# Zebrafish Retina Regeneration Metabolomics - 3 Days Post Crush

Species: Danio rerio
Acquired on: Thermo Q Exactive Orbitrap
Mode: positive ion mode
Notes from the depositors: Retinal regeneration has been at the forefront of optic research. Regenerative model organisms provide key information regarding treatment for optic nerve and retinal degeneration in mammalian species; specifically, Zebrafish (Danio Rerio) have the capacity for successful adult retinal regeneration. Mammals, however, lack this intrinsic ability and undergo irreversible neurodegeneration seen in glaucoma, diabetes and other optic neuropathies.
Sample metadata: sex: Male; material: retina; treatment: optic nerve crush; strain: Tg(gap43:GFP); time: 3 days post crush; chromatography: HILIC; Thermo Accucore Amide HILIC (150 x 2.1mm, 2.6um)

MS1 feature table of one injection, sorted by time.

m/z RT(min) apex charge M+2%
131.107 2.99 1.6e5 - -
139.112 2.99 1.5e5 - -
141.091 2.99 1.3e5 - -
236.150 3.01 1.1e6 - -
346.222 3.01 1.0e6 1 -
149.117 3.01 5.0e5 - -
122.099 3.01 4.9e5 - -
127.073 3.01 4.8e5 - -
137.028 3.01 4.5e5 - -
137.059 3.01 4.1e5 - -
216.196 3.01 3.4e5 - -
106.087 3.01 2.8e5 - -
348.191 3.01 2.3e5 - -
267.181 3.01 1.6e5 - -
304.284 3.01 1.6e5 - -
123.103 3.01 1.5e5 - -
250.130 3.01 1.5e5 - -
171.113 3.01 1.5e5 - -
109.101 3.01 1.4e5 - -
175.002 3.03 1.8e6 1 -
145.076 3.03 1.7e5 - -
87.720 3.03 1.5e5 - -
137.050 3.05 1.2e6 - -
137.051 3.05 6.0e5 - -
239.994 3.05 2.1e5 - -
187.123 3.05 1.7e5 - -
121.089 3.05 1.4e5 - -
210.135 3.05 1.3e5 - -
198.044 3.06 3.7e5 - -
148.087 3.06 2.3e5 - -
135.092 3.06 1.6e5 - -
237.154 3.06 1.6e5 - -
284.294 3.06 1.5e5 - -
182.081 3.06 1.4e5 - -
121.076 3.06 1.4e5 - -
88.113 3.06 1.3e5 - -
203.139 3.08 7.4e5 - -
160.025 3.08 5.3e5 - -
167.091 3.08 3.5e5 - -
223.173 3.08 2.2e5 - -
134.096 3.08 2.1e5 - -
401.262 3.08 2.0e5 - -
133.079 3.08 1.4e5 - -
122.101 3.08 1.3e5 - -
155.143 3.08 1.3e5 - -
247.227 3.10 1.6e5 - -
288.253 3.10 1.6e5 - -
163.039 3.10 1.5e5 - -
339.177 3.10 1.4e5 - -
136.076 3.10 1.4e5 - -
188.128 3.12 7.7e5 - -
153.139 3.12 5.5e5 - -
137.088 3.12 2.3e5 - -
177.055 3.12 2.2e5 - -
130.065 3.12 1.4e5 - -
317.048 3.13 2.0e5 - -
87.721 3.13 1.5e5 - -
181.010 3.15 8.6e5 - -
149.117 3.15 4.7e5 - -
211.096 3.15 2.7e5 - -
443.272 3.15 2.6e5 - -
147.984 3.15 1.5e5 - -
122.094 3.17 5.3e5 - -
132.077 3.17 1.7e5 - -
302.110 3.17 1.6e5 - -
302.196 3.17 1.5e5 - -
100.076 3.19 1.3e6 - -
167.091 3.19 9.3e5 - -
148.122 3.19 1.6e5 - -
221.095 3.19 1.5e5 - -
411.113 3.19 1.4e5 - -
75.056 3.19 1.3e5 - -
147.121 3.20 2.1e6 1 -
189.073 3.20 1.8e6 1 -
72.081 3.20 4.5e5 - -
324.092 3.20 2.8e5 - -
275.075 3.20 2.8e5 - -
139.123 3.20 1.7e5 - -
184.144 3.20 1.5e5 - -
103.125 3.22 2.7e6 - -
174.091 3.22 2.1e6 1 -
173.107 3.22 1.2e6 1 -
191.118 3.22 1.1e6 1 -
87.045 3.22 6.0e5 - -
239.225 3.22 5.6e5 - -
327.156 3.22 3.8e5 - -
203.118 3.22 2.6e5 - -
144.138 3.22 2.5e5 - -
309.146 3.22 2.1e5 - -
789.533 3.22 1.7e5 - -
423.274 3.22 1.6e5 - -
286.201 3.22 1.3e5 - -
282.221 3.22 1.3e5 - -
167.076 3.24 2.7e6 - -
153.041 3.24 2.0e6 - -
102.131 3.24 1.1e6 - -
102.139 3.24 6.7e5 - -
144.081 3.24 6.3e5 - -
195.149 3.24 4.8e5 - -
311.117 3.24 2.6e5 - -
241.222 3.24 1.9e5 - -
80.050 3.24 1.5e5 - -
102.130 3.26 2.8e6 - -
102.117 3.26 7.8e5 - -
224.125 3.26 4.4e5 - -
278.088 3.26 1.9e5 - -
465.285 3.26 1.8e5 2 -
296.099 3.26 1.8e5 - -
149.081 3.26 1.4e5 - -
101.551 3.26 1.3e5 - -
267.127 3.27 1.1e6 - -
164.057 3.27 6.2e5 - -
85.085 3.27 5.4e5 - -
318.081 3.27 3.9e5 - -
301.139 3.27 3.9e5 - -
236.078 3.27 3.7e5 - -
311.153 3.27 2.5e5 - -
153.080 3.27 1.7e5 - -
140.082 3.27 1.4e5 - -
221.153 3.29 4.0e5 1 -
119.049 3.29 2.5e5 - -
145.076 3.29 1.4e5 - -
311.117 3.29 1.3e5 - -
130.086 3.31 2.2e6 1 -
158.129 3.31 3.4e5 - -
112.051 3.31 2.5e5 - -
247.042 3.31 2.3e5 - -
189.058 3.31 1.8e5 - -
238.093 3.31 1.6e5 - -
136.052 3.31 1.5e5 - -
143.107 3.31 1.3e5 - -
267.145 3.33 3.6e5 - -
142.047 3.33 2.0e5 - -
322.077 3.33 1.7e5 - -
269.020 3.33 1.6e5 - -
258.108 3.33 1.5e5 - -
445.288 3.33 1.5e5 - -
121.076 3.33 1.4e5 - -
114.066 3.34 2.0e6 - -
100.076 3.34 1.3e6 - -
146.092 3.34 1.2e6 - -
878.569 3.34 9.4e5 - -
333.167 3.34 8.7e5 1 -
226.082 3.34 4.9e5 - -
149.117 3.34 4.5e5 - -
331.137 3.34 4.2e5 - -
83.086 3.34 2.8e5 - -
121.065 3.34 2.1e5 - -
213.160 3.34 1.3e5 - -
188.054 3.36 2.7e6 - -
167.069 3.36 1.2e6 - -
175.023 3.36 8.5e5 - -
343.295 3.36 4.8e5 1 -
166.069 3.36 4.8e5 - -
166.076 3.36 3.7e5 - -
189.123 3.36 2.5e5 - -
138.066 3.36 2.4e5 - -
267.181 3.36 2.1e5 - -
204.028 3.36 2.0e5 - -
166.077 3.36 1.7e5 - -
348.191 3.36 1.6e5 - -
152.071 3.36 1.4e5 - -
184.064 3.36 1.3e5 - -
118.123 3.38 2.1e6 1 -
631.122 3.38 6.1e5 - -
219.113 3.38 3.0e5 - -
350.206 3.38 2.3e5 - -
327.056 3.38 2.2e5 - -
479.089 3.38 2.2e5 - -
205.097 3.38 1.6e5 - -
81.045 3.38 1.5e5 - -
210.036 3.38 1.5e5 - -
250.104 3.40 2.4e6 1 -
197.005 3.40 3.2e5 - -
201.123 3.40 3.1e5 - -
339.141 3.40 2.9e5 - -
260.116 3.40 2.0e5 - -
307.206 3.40 1.5e5 - -
236.164 3.40 1.3e5 - -
151.112 3.40 1.3e5 - -
86.072 3.41 1.0e6 - -
111.092 3.41 3.1e5 - -
99.081 3.41 3.1e5 - -
402.212 3.41 3.0e5 - -
274.201 3.41 2.1e5 - -
214.090 3.41 2.0e5 - -
301.113 3.41 1.7e5 - -
227.139 3.41 1.3e5 - -
114.070 3.43 1.2e6 - -
114.071 3.43 6.6e5 - -
114.072 3.43 5.8e5 - -
272.086 3.43 4.6e5 - -
212.103 3.43 4.5e5 - -
149.117 3.43 4.3e5 - -
111.117 3.43 2.9e5 - -
228.134 3.43 1.6e5 - -
421.335 3.43 1.3e5 - -
181.133 3.45 8.4e5 - -
806.568 3.45 3.2e5 - -
87.725 3.45 2.2e5 - -
